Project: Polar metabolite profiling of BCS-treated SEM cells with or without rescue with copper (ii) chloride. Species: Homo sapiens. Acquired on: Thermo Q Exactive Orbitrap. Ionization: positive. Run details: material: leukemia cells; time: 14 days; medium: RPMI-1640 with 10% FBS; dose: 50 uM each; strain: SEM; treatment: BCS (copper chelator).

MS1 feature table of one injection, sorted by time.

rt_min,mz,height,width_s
0.11,193.002,4.6e5,49
0.16,207.017,4.0e5,53
0.18,214.984,2.3e5,56
0.87,339.310,6.4e4,65
0.94,210.197,6.1e4,63
1.04,238.199,3.3e5,54
1.19,146.980,3.3e5,93
1.24,199.217,7.1e4,34
1.45,182.190,1.5e5,48
1.65,211.180,2.2e5,41
1.68,171.101,6.1e4,23
1.70,867.509,1.1e5,6
1.73,577.517,6.4e5,7
1.73,280.263,3.5e5,15
1.73,909.541,2.8e5,7
1.73,367.004,2.0e5,6
1.73,860.534,1.8e5,6
1.73,387.289,1.4e5,6
1.73,168.011,1.1e5,6
1.75,625.515,6.7e5,9
1.75,814.555,6.7e5,10
1.75,605.549,6.2e5,9
1.75,100.509,4.5e5,7
1.75,603.533,4.0e5,13
1.75,339.288,3.8e5,12
1.75,395.365,3.8e5,10
1.75,943.413,3.6e5,6
1.75,397.345,3.4e5,7
1.75,816.571,2.5e5,6
1.75,930.602,2.0e5,7
1.78,684.550,8.0e5,7
1.78,686.566,6.0e5,9
1.78,658.538,5.4e5,10
1.78,85.393,4.8e5,7
1.78,662.568,4.4e5,6
1.78,887.399,3.9e5,6
1.78,646.253,3.8e5,7
1.78,616.392,3.8e5,9
1.78,618.408,3.6e5,10
1.78,876.552,3.6e5,7
